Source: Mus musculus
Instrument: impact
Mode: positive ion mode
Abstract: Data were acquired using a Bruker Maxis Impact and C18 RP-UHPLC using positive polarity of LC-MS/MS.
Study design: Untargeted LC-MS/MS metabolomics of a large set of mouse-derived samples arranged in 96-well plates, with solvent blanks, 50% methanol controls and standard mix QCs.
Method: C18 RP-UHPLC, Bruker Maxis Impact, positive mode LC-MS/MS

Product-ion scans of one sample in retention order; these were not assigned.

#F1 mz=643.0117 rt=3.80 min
# strong (>30%)
136.072; 249.154; 351.194
# medium (5-30%)
86.095; 120.078; 129.098; 155.078; 175.115; 183.145; 211.138; 217.128; 227.097; 268.159; 277.149; 310.206; 327.164; 464.741; 530.331

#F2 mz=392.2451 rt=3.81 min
# strong (>30%)
120.078
# medium (5-30%)
86.095; 121.080; 233.159
# weak (<5%)
87.098; 103.052; 132.099; 136.072; 234.162; 245.179; 249.154; 261.153

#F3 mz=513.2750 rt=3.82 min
# strong (>30%)
171.144; 245.109; 342.173; 455.254
# medium (5-30%)
70.064; 120.077; 136.072; 167.114; 195.108; 209.086; 217.128; 233.122; 246.114; 343.176; 358.205; 427.259; 456.258; 472.281

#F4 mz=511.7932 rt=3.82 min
# strong (>30%)
120.077; 171.144; 217.128; 245.109; 342.172; 455.255
# medium (5-30%)
70.064; 86.094; 126.050; 167.113; 195.107; 246.113; 343.177; 358.203; 427.260; 456.257; 472.280; 486.259

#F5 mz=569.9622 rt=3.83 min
# strong (>30%)
120.077; 219.143
# medium (5-30%)
70.063; 129.099; 141.098; 169.092; 169.129; 186.118; 199.102; 217.128; 220.146; 227.097; 240.128; 245.122; 247.138; 326.163; 473.265; 525.247

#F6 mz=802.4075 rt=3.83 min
# strong (>30%)
86.095; 244.085; 395.686; 436.219; 623.297; 790.365
# medium (5-30%)
228.129; 266.118; 323.139; 357.169; 358.128; 396.186; 445.217; 471.212; 623.797; 736.859; 737.360; 737.854

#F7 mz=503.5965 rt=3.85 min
# strong (>30%)
120.077; 219.143
# medium (5-30%)
70.064; 121.080; 129.098; 141.098; 169.092; 186.119; 199.102; 217.127; 220.146; 227.096; 245.122; 247.136; 272.153; 326.161; 474.250; 475.274

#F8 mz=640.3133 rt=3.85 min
# strong (>30%)
120.077; 217.127; 219.142; 227.095; 229.148; 245.121; 247.136; 326.161; 374.161
# medium (5-30%)
70.064; 169.091; 199.102; 228.098; 473.227; 491.236; 534.205; 555.779; 638.302

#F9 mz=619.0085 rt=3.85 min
# strong (>30%)
129.098; 171.144; 199.102; 216.127; 217.128; 227.096; 245.122; 342.173; 455.253; 461.296; 472.280; 477.976; 539.991; 557.999; 583.307; 584.312; 617.380
# medium (5-30%)
552.964

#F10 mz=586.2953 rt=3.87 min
# strong (>30%)
120.077; 217.127; 219.142; 227.095
# medium (5-30%)
70.063; 129.098; 141.097; 169.091; 186.117; 199.101; 245.121; 247.136; 264.115; 297.149; 326.160; 327.161; 345.170; 555.778

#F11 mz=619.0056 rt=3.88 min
# strong (>30%)
477.974; 539.989; 558.000
# medium (5-30%)
120.076; 129.098; 141.062; 171.143; 216.127; 229.148; 245.119; 393.959; 413.963; 415.959; 455.250; 455.974; 475.980; 583.305; 617.376

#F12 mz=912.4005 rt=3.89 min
# strong (>30%)
229.147; 415.221; 440.237
# medium (5-30%)
183.143; 211.137; 212.096; 230.151; 311.115; 318.171; 416.224; 442.150; 534.203; 546.257; 737.286; 856.366; 857.368; 892.385; 893.389

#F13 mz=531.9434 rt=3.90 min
# strong (>30%)
120.076; 217.126; 219.141; 227.095
# medium (5-30%)
70.063; 121.080; 129.097; 141.097; 169.091; 186.117; 199.101; 220.144; 240.126; 245.120; 247.135; 326.160; 462.220; 516.772

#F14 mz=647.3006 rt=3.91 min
# strong (>30%)
183.143; 205.091; 211.136; 318.171; 415.219
# medium (5-30%)
70.064; 157.092; 159.086; 184.146; 188.064; 206.095; 212.141; 233.087; 319.173; 330.136; 416.221; 615.948
# weak (<5%)
548.243

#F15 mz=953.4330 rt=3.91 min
# strong (>30%)
201.116; 284.113; 312.145; 330.155; 397.195; 428.128; 429.218; 527.191; 825.407; 923.382; 924.385; 953.433
# medium (5-30%)
496.260; 625.295; 826.412; 884.417; 904.446; 904.948

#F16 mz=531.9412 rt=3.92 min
# strong (>30%)
120.076; 129.097; 219.140; 227.094
# medium (5-30%)
70.063; 121.079; 141.096; 169.090; 186.116; 199.099; 217.125; 220.144; 240.125; 245.119; 246.171; 247.134; 326.158; 516.770

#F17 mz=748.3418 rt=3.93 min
# strong (>30%)
183.142; 211.136; 415.218
# medium (5-30%)
104.048; 184.145; 185.085; 203.094; 205.089; 212.139; 314.105; 316.121; 318.169; 342.171; 416.221; 431.179; 544.259; 546.254; 748.342

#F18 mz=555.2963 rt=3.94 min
# strong (>30%)
86.093; 120.076; 136.070; 233.156; 261.149
# medium (5-30%)
137.075; 171.104; 175.110; 182.073; 193.089; 199.174; 258.094; 271.168; 295.155; 334.161; 371.179; 401.271; 529.323

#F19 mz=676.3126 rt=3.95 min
# strong (>30%)
263.127
# medium (5-30%)
70.063; 104.048; 120.075; 129.096; 166.078; 181.089; 201.097; 209.083; 217.123; 219.139; 226.145; 229.091; 245.118; 264.131; 326.157; 376.153; 389.202

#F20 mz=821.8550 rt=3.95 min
# strong (>30%)
263.127
# medium (5-30%)
166.079; 217.124; 226.145; 233.085; 245.118; 246.087; 264.131; 311.093; 326.158; 339.087; 341.102; 359.112; 369.096; 392.166; 588.279; 714.353; 780.337

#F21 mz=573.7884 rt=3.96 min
# strong (>30%)
110.066; 116.065; 187.099
# medium (5-30%)
120.075; 142.079; 183.140; 188.101; 211.135; 215.093; 223.146; 229.144; 244.082; 251.139; 344.134; 365.177; 458.168; 466.221; 494.213

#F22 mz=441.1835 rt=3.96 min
# strong (>30%)
145.022; 177.046
# medium (5-30%)
149.054; 178.049; 265.143
# weak (<5%)
86.091; 117.029; 120.078; 134.029; 136.069; 146.024; 179.050; 248.118; 266.147; 274.205; 438.270

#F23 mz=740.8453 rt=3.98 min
# strong (>30%)
263.133
# medium (5-30%)
70.064; 166.082; 167.078; 185.087; 217.128; 226.150; 233.090; 245.122; 261.084; 264.136; 326.163; 389.209; 610.807; 611.308; 633.325; 714.366; 715.370

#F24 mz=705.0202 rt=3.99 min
# strong (>30%)
120.077; 217.128; 219.143; 227.097; 245.122; 247.138; 326.163
# medium (5-30%)
129.098; 141.099; 169.093; 199.103; 220.146; 233.090; 248.142; 297.152; 327.162; 328.163; 345.172

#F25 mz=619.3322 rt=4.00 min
# strong (>30%)
120.080; 217.132; 219.148; 227.101; 247.143; 326.170
# medium (5-30%)
169.096; 199.107; 204.133; 220.151; 245.127; 248.146; 351.202; 450.269; 460.746; 461.247; 473.238; 496.264

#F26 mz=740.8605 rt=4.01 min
# strong (>30%)
263.138
# medium (5-30%)
70.065; 166.085; 167.081; 185.091; 209.090; 217.132; 226.154; 233.094; 245.127; 261.089; 264.141; 326.170; 389.217; 610.819; 611.320; 633.337; 714.380

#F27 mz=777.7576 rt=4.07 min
# strong (>30%)
131.117; 136.074; 242.148; 405.211
# medium (5-30%)
86.096; 155.080; 175.118; 183.148; 225.122; 243.154; 249.159; 277.154; 292.127; 406.218; 464.753; 518.298; 530.337; 761.426

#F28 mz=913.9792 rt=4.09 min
# strong (>30%)
219.132; 284.123; 397.207; 496.275; 625.315; 843.443; 844.445
# medium (5-30%)
229.117; 243.169; 330.164; 348.175; 369.211; 492.260; 633.817; 690.360; 690.861; 884.446; 913.979

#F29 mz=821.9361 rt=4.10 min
# strong (>30%)
120.080; 267.148; 295.143; 394.211; 821.936
# medium (5-30%)
217.132; 244.128; 245.127; 268.152; 296.146; 326.169; 395.214; 461.271; 465.246; 467.255; 589.313; 608.339; 624.833

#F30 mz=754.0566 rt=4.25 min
# strong (>30%)
120.080; 217.132; 267.148; 295.142
# medium (5-30%)
121.084; 141.101; 169.096; 199.107; 227.102; 245.127; 247.142; 268.152; 296.146; 326.170; 394.211; 733.878; 748.886; 749.386

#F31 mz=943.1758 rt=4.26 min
# strong (>30%)
215.138
# medium (5-30%)
173.128; 201.122; 216.140; 300.192; 308.196; 316.185; 340.159; 391.232; 409.243; 453.244; 463.253; 537.300; 620.339; 638.348; 639.354; 852.477; 853.483

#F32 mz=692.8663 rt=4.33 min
# strong (>30%)
120.080; 267.148; 295.143; 676.364
# medium (5-30%)
204.133; 217.132; 227.101; 245.127; 268.152; 296.146; 326.170; 351.201; 394.211; 450.269; 460.746; 471.222; 473.237; 677.367

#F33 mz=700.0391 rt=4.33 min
# strong (>30%)
120.080; 267.148; 295.143
# medium (5-30%)
121.083; 129.101; 169.097; 199.106; 217.133; 219.148; 227.101; 245.127; 247.143; 268.152; 296.145; 326.169; 394.211; 694.872; 695.373

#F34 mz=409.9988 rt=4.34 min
# strong (>30%)
136.074; 249.159
# medium (5-30%)
84.045; 84.082; 86.097; 102.053; 119.046; 120.082; 129.101; 137.077; 193.095; 221.093; 225.168; 250.163; 253.164; 277.153; 324.195; 334.174

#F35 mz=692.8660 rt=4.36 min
# strong (>30%)
120.080; 227.101; 267.148; 295.142; 676.363
# medium (5-30%)
121.083; 204.133; 217.132; 245.126; 268.151; 296.146; 326.170; 351.201; 394.210; 450.269; 471.222; 473.236; 677.367

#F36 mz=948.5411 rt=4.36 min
# strong (>30%)
136.074; 199.179; 227.174; 229.153; 292.128; 421.171; 647.338; 939.537; 948.541
# medium (5-30%)
258.107; 390.237; 518.296; 534.254; 619.341; 624.873; 648.342; 882.515; 940.538

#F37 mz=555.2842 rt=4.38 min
# strong (>30%)
120.080; 227.100
# medium (5-30%)
121.083; 136.075; 169.095; 199.106; 217.132; 219.147; 223.107; 245.126; 247.142; 298.173; 316.164; 318.178; 326.169; 471.221
# weak (<5%)
141.101; 374.169

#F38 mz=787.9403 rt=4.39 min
# strong (>30%)
187.143; 229.153
# medium (5-30%)
188.146; 215.138; 230.156; 316.185; 431.212; 439.291; 607.316; 787.938
# weak (<5%)
110.071; 183.147; 216.140; 217.080; 251.149; 461.285; 494.234; 530.279

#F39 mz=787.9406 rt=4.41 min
# strong (>30%)
187.143; 229.154
# medium (5-30%)
110.070; 188.147; 215.138; 230.156; 316.185; 431.212; 787.938
# weak (<5%)
183.149; 216.139; 217.081; 251.149; 365.191; 439.289; 461.286; 494.236; 607.319

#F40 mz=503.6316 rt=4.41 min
# strong (>30%)
136.074
# medium (5-30%)
86.096; 119.047; 137.078; 193.096; 221.090; 249.158; 334.175
# weak (<5%)
91.054; 147.112; 240.095; 243.133; 253.165; 258.105; 277.154; 371.192; 399.270; 416.299

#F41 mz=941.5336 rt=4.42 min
# strong (>30%)
136.074; 181.096; 292.128; 421.171; 441.305; 941.532
# medium (5-30%)
169.132; 197.127; 211.143; 231.170; 275.101; 422.174; 617.289; 730.373; 730.949; 731.451; 825.951; 826.453

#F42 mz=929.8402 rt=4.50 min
# strong (>30%)
201.122; 215.138; 226.118; 300.190; 340.159; 638.349; 828.461
# medium (5-30%)
120.080; 173.127; 296.195; 308.195; 316.187; 409.242; 453.243; 537.304; 828.961; 829.463; 852.480

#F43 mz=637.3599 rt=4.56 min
# strong (>30%)
187.105; 243.169
# medium (5-30%)
70.066; 110.071; 136.074; 146.116; 211.143; 215.100; 217.134; 244.173; 251.148; 344.140; 458.186; 494.234; 543.275; 571.269; 572.282; 607.316

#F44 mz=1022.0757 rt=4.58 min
# strong (>30%)
229.154; 233.164; 261.158; 374.242; 794.405; 939.538; 1022.075
# medium (5-30%)
258.107; 292.128; 375.246; 405.212; 421.170; 537.305; 665.364; 686.397; 795.410; 882.515; 940.540

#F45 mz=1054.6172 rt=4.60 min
# strong (>30%)
647.337; 1054.617
# medium (5-30%)
136.075; 199.179; 227.174; 258.107; 292.128; 390.237; 421.170; 441.305; 518.295; 534.254; 648.341; 843.458; 939.034; 939.535; 956.542; 996.078

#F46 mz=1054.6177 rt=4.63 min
# strong (>30%)
227.174; 292.127; 421.171; 441.305; 647.337; 1054.617
# medium (5-30%)
136.075; 199.179; 258.107; 390.237; 518.296; 534.254; 619.341; 648.341; 843.460; 939.035; 939.533; 956.540

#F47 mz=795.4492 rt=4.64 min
# strong (>30%)
187.143; 243.169
# medium (5-30%)
110.072; 120.080; 183.147; 188.148; 215.138; 244.171; 251.151; 431.214; 607.317
# weak (<5%)
70.065; 211.143; 216.142; 217.080; 316.150; 316.184; 494.233

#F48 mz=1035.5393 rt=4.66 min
# strong (>30%)
323.170; 392.192; 410.202; 491.259; 640.363; 641.369
# medium (5-30%)
120.080; 212.138; 226.117; 295.139; 296.159; 313.148; 393.193; 395.227; 526.267; 543.312; 673.336; 922.464

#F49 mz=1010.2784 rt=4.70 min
# strong (>30%)
323.170; 392.190; 410.202; 640.364; 641.366
# medium (5-30%)
120.080; 159.112; 187.106; 295.140; 395.227; 491.259; 509.270; 526.266; 543.310; 673.334; 708.329; 821.412; 909.140

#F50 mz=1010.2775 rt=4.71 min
# strong (>30%)
323.170; 392.191; 410.202; 640.363; 641.367
# medium (5-30%)
120.080; 187.106; 295.139; 296.159; 393.193; 395.226; 491.258; 526.267; 543.311; 673.334; 708.330; 821.411; 909.138

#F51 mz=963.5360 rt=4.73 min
# strong (>30%)
86.096; 120.080; 136.074; 169.132; 183.148; 187.143; 197.127; 211.144; 231.169; 299.207; 441.307; 683.068; 798.418; 871.954; 872.454; 928.497; 928.996; 929.499

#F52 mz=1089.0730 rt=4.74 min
# strong (>30%)
323.170; 392.191; 640.364; 641.367
# medium (5-30%)
120.080; 187.143; 215.138; 295.138; 393.193; 395.226; 410.202; 491.260; 509.269; 526.270; 543.311; 673.335; 787.432; 1014.199

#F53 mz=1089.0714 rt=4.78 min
# strong (>30%)
392.191; 491.259; 640.364; 641.367
# medium (5-30%)
120.080; 159.111; 187.143; 215.137; 295.139; 296.159; 323.170; 393.193; 395.227; 410.202; 509.270; 526.266; 543.312; 673.336

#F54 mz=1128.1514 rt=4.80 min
# strong (>30%)
261.158; 374.242; 794.406; 1128.153
# medium (5-30%)
233.164; 292.128; 375.246; 405.212; 421.171; 441.306; 537.305; 665.363; 795.410; 1012.569; 1013.071; 1069.612; 1094.671; 1103.610

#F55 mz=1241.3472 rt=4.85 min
# strong (>30%)
441.306; 649.320; 730.952; 731.452; 734.372; 734.872; 807.906; 808.407; 864.447; 864.948; 920.990; 921.492; 1131.072; 1131.573; 1132.073; 1151.691; 1152.693; 1241.347

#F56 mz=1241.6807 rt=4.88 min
# strong (>30%)
441.307; 649.321; 730.950; 731.452; 734.372; 734.873; 807.906; 808.407; 864.447; 864.949; 920.990; 921.494; 1131.072; 1131.573; 1132.074; 1151.692; 1152.695; 1241.681

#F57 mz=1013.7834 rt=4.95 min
# strong (>30%)
120.079; 201.122; 226.118; 227.101; 300.189; 323.168; 326.169; 340.158; 392.191; 410.202; 453.246; 455.262; 463.255; 475.220; 491.263; 583.323; 654.379; 655.372

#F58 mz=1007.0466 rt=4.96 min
# strong (>30%)
201.122; 227.102; 300.190; 326.170; 340.160; 453.243; 475.221; 583.321; 584.324; 638.348
# medium (5-30%)
199.107; 249.126; 342.179; 365.217; 455.262; 463.254; 476.223; 933.539

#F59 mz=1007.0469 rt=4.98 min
# strong (>30%)
201.122; 227.102; 300.189; 326.170; 340.160; 453.244; 455.263; 475.220; 583.322; 584.325; 638.348
# medium (5-30%)
249.125; 342.179; 365.216; 463.252; 476.223; 933.537; 968.520

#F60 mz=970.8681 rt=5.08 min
# strong (>30%)
136.075; 169.132; 183.148; 211.143; 219.079; 231.169; 292.128; 339.202; 344.126; 410.239; 441.306; 656.305; 670.390; 730.950; 731.451; 783.474; 803.373; 916.458

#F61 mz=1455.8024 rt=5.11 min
# strong (>30%)
339.202; 656.306; 916.458; 1029.542; 1455.802
# medium (5-30%)
410.238; 441.306; 557.306; 585.269; 670.390; 803.373; 804.376; 917.461; 1030.545; 1151.691; 1152.695; 1192.605; 1449.709

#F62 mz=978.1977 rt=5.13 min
# strong (>30%)
136.075; 169.133; 171.077; 183.148; 211.143; 219.078; 231.170; 247.073; 339.201; 344.126; 410.236; 441.305; 656.304; 731.453; 895.838; 896.176; 896.507
# medium (5-30%)
86.096

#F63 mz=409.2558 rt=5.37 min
# strong (>30%)
409.255
# medium (5-30%)
299.144; 407.238

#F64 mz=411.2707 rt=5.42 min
# strong (>30%)
409.255; 411.270
# weak (<5%)
281.135

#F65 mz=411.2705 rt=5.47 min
# strong (>30%)
409.255; 411.271

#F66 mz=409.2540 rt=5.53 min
# strong (>30%)
409.253
# weak (<5%)
265.133; 269.138; 351.182; 407.238

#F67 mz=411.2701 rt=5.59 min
# strong (>30%)
409.257; 411.271
# medium (5-30%)
269.137
# weak (<5%)
119.084

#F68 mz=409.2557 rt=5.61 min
# strong (>30%)
409.255
# medium (5-30%)
357.279; 407.241
# weak (<5%)
109.101; 135.115; 147.113; 175.142; 269.133

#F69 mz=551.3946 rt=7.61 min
# strong (>30%)
197.119; 206.124; 337.204; 374.256; 374.758
# medium (5-30%)
95.084; 131.001; 149.010; 167.020; 237.156; 243.143; 263.233; 264.240; 319.194; 338.210; 355.221; 375.259; 393.227

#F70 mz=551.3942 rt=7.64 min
# strong (>30%)
197.118; 337.204; 374.257; 374.758
# medium (5-30%)
131.001; 149.011; 167.022; 206.124; 243.142; 263.236; 319.195; 337.272; 338.207; 355.213; 375.259; 393.228
# weak (<5%)
95.085; 123.116

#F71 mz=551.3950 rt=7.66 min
# strong (>30%)
197.118; 337.204; 374.257; 374.758
# medium (5-30%)
131.000; 149.011; 167.021; 206.124; 243.143; 263.236; 319.193; 337.273; 338.207; 355.214; 375.260; 393.229
# weak (<5%)
95.085; 320.198

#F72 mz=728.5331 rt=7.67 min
# strong (>30%)
374.257; 374.759; 377.265
# medium (5-30%)
197.119; 206.124; 337.204; 375.260; 378.269
# weak (<5%)
149.011; 243.142; 263.235; 319.194; 337.273; 338.208; 375.761; 376.255; 379.273; 393.231

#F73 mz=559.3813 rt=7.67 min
# strong (>30%)
335.166; 336.168
# medium (5-30%)
121.099; 175.146; 245.223; 255.067; 263.236; 264.240; 333.155; 334.166; 337.172; 337.273; 353.175; 409.202
# weak (<5%)
109.101; 135.116; 161.132; 351.161

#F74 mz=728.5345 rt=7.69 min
# strong (>30%)
377.266
# medium (5-30%)
374.257; 374.758; 378.269
# weak (<5%)
197.119; 206.125; 243.143; 337.205; 338.208; 374.298; 375.261; 379.270; 393.232

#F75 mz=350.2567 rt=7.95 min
# strong (>30%)
149.010; 313.205; 331.215
# medium (5-30%)
95.084; 112.028; 121.033; 131.000; 167.023; 223.051; 231.145; 295.194; 332.217; 333.225

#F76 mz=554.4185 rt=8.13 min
# strong (>30%)
244.152; 339.221; 376.272; 376.775
# medium (5-30%)
112.028; 149.011; 207.133; 223.049; 321.211; 339.284; 340.223; 357.229; 358.236; 377.274; 413.254
# weak (<5%)
131.000; 253.156; 395.245

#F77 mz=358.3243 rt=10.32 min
# strong (>30%)
219.175
# medium (5-30%)
220.178; 273.223; 343.298
# weak (<5%)
161.097; 163.107; 203.143; 205.157; 217.153; 344.304
